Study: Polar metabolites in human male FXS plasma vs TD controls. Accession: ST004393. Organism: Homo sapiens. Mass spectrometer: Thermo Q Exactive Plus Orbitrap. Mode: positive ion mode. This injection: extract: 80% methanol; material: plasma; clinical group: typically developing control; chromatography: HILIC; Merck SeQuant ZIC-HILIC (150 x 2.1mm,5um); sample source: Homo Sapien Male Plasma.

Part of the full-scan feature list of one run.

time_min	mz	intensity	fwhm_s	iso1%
7.20	161.165	2.7e5	46	-
7.20	165.102	2.7e5	64	-
7.20	147.022	2.0e5	11	-
7.20	365.105	1.8e5	48	-
7.20	182.129	1.7e5	19	-
7.20	131.162	1.2e5	43	-
7.20	128.090	1.1e5	10	-
7.22	169.035	2.3e5	14	-
7.22	273.058	1.1e5	14	-
7.22	125.082	1.0e5	41	-
7.22	101.060	9.4e4	11	-
7.22	127.106	8.3e4	13	-
7.24	284.196	2.8e5	16	-
7.24	193.133	1.2e5	40	-
7.24	247.128	1.2e5	10	-
7.24	143.154	1.1e5	78	-
7.24	163.086	9.9e4	43	-
7.24	339.264	7.0e4	11	-
7.27	162.127	1.3e5	10	-
7.27	316.190	1.2e5	11	-
7.27	142.086	8.1e4	43	-
7.27	116.143	6.8e4	26	-
7.29	124.042	6.2e4	7	-
7.31	126.895	9.7e4	13	-
7.31	150.112	6.1e4	14	-
7.31	148.060	5.9e4	9	-
7.31	278.247	5.5e4	7	-
7.34	195.106	2.7e5	47	-
7.34	428.275	1.8e5	14	-
7.34	301.139	1.6e5	10	-
7.34	204.086	1.2e5	31	-
7.34	279.093	1.1e5	40	-
7.34	154.086	9.6e4	37	-
7.34	161.096	7.9e4	26	-
7.36	118.082	1.4e5	23	-
7.36	118.090	1.4e5	29	-
7.36	124.897	1.4e5	9	-
7.36	212.118	1.3e5	60	-
7.36	277.199	1.3e5	44	-
7.36	145.105	1.3e5	17	-
7.36	313.175	8.9e4	31	-
7.36	185.165	7.9e4	27	-
7.36	220.133	7.9e4	29	-
7.36	210.112	7.5e4	39	-
7.36	126.066	6.3e4	27	-
7.39	127.050	3.6e5	11	-
7.39	124.059	3.4e5	44	-
7.39	101.108	2.6e5	47	-
7.39	185.056	2.3e5	9	-
7.39	212.086	2.1e5	20	-
7.39	140.082	1.7e5	73	-
7.39	230.140	1.3e5	78	-
7.39	185.092	1.3e5	74	-
7.39	333.168	1.2e5	20	-
7.39	294.100	1.0e5	6	-
7.39	119.086	9.6e4	34	-
7.39	182.033	9.2e4	23	-
7.39	239.248	7.6e4	11	-
7.39	126.091	7.5e4	14	-
7.39	203.052	6.7e4	7	-
7.39	173.201	6.5e4	23	-
7.39	365.206	6.3e4	27	-
7.39	137.107	5.8e4	14	-
7.39	248.169	5.6e4	9	-
7.39	112.112	5.5e4	11	-
7.39	206.154	5.2e4	9	-
7.41	300.165	1.1e5	10	-
7.41	73.085	7.8e4	14	-
7.41	143.118	6.9e4	36	-
7.41	348.070	6.8e4	17	-
7.41	142.123	4.5e4	13	-
7.41	126.077	4.2e4	7	-
7.43	213.094	1.8e5	23	-
7.43	198.079	1.1e5	31	-
7.43	253.147	9.7e4	31	-
7.43	188.070	5.9e4	14	-
7.43	226.107	5.6e4	19	-
7.43	128.143	4.7e4	6	-
7.43	160.076	4.3e4	16	-
7.46	215.102	7.5e4	26	-
7.46	154.053	5.4e4	19	-
7.46	215.158	5.0e4	6	-
7.48	158.981	1.2e5	20	-
7.48	287.043	1.1e5	7	-
7.48	138.055	1.1e5	33	-
7.48	188.092	6.7e4	20	-
7.48	758.568	6.6e4	20	-
7.48	201.160	5.9e4	13	-
7.48	112.039	5.7e4	16	-
7.48	211.996	3.6e4	7	-
7.51	338.050	3.7e5	9	-
7.51	156.984	3.5e5	20	-
7.51	715.063	2.7e5	9	-
7.51	713.066	2.7e5	9	-
7.51	711.068	2.5e5	9	-
7.51	198.010	2.4e5	17	-
7.51	340.047	2.3e5	9	-
7.51	446.053	2.3e5	9	-
7.51	444.056	2.1e5	9	-
7.51	499.056	1.9e5	9	-
7.51	336.052	1.7e5	9	-
7.51	717.059	1.6e5	7	-
7.51	501.053	1.5e5	9	-
7.51	497.059	1.4e5	9	-
7.51	285.046	1.3e5	7	-
7.51	177.043	1.3e5	9	-
7.51	152.057	1.3e5	16	-
7.51	448.050	1.2e5	10	-
7.51	119.049	1.2e5	14	-
7.51	709.072	1.1e5	9	-
7.51	183.086	9.7e4	6	-
7.51	391.053	9.1e4	6	-
7.51	503.050	7.8e4	7	-
7.51	283.049	7.3e4	6	-
7.51	147.065	6.4e4	7	-
7.51	195.076	4.6e4	9	-
7.51	232.082	4.4e4	10	-
7.53	179.040	1.5e5	9	-
7.53	212.108	9.3e4	16	-
7.53	342.044	9.1e4	7	-
7.53	165.076	8.8e4	13	-
7.53	151.097	8.2e4	33	-
7.53	240.142	6.9e4	23	-
7.53	307.095	6.2e4	6	-
7.53	119.060	6.0e4	26	-
7.53	304.086	5.6e4	7	-
7.55	137.046	2.4e5	36	-
7.55	160.060	1.7e5	20	-
7.55	215.094	1.2e5	20	-
7.55	212.081	1.1e5	7	-
7.55	151.061	1.0e5	43	-
7.55	147.076	1.0e5	23	-
7.55	200.007	8.6e4	24	-
7.55	83.050	5.8e4	13	-
7.55	184.073	5.5e4	7	-
7.58	212.103	2.5e5	21	-
7.58	248.112	2.4e5	10	-
7.58	129.055	1.2e5	23	-
7.58	170.081	8.8e4	41	-
7.58	270.109	7.0e4	19	-
7.58	141.006	7.0e4	23	-
7.58	154.050	5.7e4	9	-
7.60	239.139	4.8e5	31	-
7.60	263.123	4.3e5	23	-
7.60	282.118	3.9e5	10	-
7.60	234.097	3.0e5	11	-
7.60	175.144	1.6e5	50	-
7.60	334.979	1.3e5	13	-
7.60	216.086	9.5e4	16	-
7.60	136.097	7.3e4	39	-
7.60	108.045	7.1e4	26	-
7.60	157.061	6.9e4	14	-
7.62	332.982	1.5e5	14	-
7.62	204.123	1.4e5	29	-
7.62	241.154	1.2e5	46	-
7.62	269.100	1.1e5	46	-
7.62	171.076	1.1e5	26	-
7.62	172.096	1.0e5	54	-
7.62	336.977	8.2e4	14	-
7.62	176.128	6.7e4	13	-
7.62	259.190	5.7e4	23	-
7.62	230.186	5.3e4	10	-
7.65	205.118	3.3e5	13	-
7.65	187.108	2.6e5	31	-
7.65	247.140	1.7e5	11	-
7.65	284.196	1.6e5	13	-
7.65	80.948	1.4e5	30	-
7.65	159.076	1.4e5	43	-
7.65	118.082	1.3e5	23	-
7.65	177.087	9.3e4	10	-
7.65	209.092	8.5e4	27	-
7.65	225.123	6.5e4	30	-
7.65	82.945	6.2e4	13	-
7.67	102.128	4.2e5	64	-
7.67	274.090	1.9e5	16	-
7.67	217.081	1.8e5	14	-
7.67	428.275	1.4e5	21	-
7.67	189.087	1.1e5	14	-
7.67	72.045	9.9e4	33	-
7.67	168.149	8.9e4	10	-
7.67	197.092	7.4e4	20	-
7.67	292.035	5.8e4	7	-
7.67	179.081	5.8e4	23	-
7.70	190.107	2.4e5	48	-
7.70	151.086	2.4e5	30	-
7.70	296.020	1.3e5	19	-
7.70	174.076	1.1e5	9	-
7.70	307.026	8.6e4	10	-
7.70	192.138	7.0e4	11	-
7.70	280.043	6.7e4	6	-
7.72	299.002	2.3e5	14	-
7.72	133.097	2.1e5	48	-
7.72	227.063	1.8e5	10	-
7.72	316.189	1.4e5	13	-
7.72	310.113	9.5e4	17	-
7.72	229.079	7.7e4	6	-
7.72	135.092	7.0e4	31	-
7.74	297.005	4.3e5	16	-
7.74	198.097	7.8e4	13	-
7.77	124.079	3.1e5	13	-
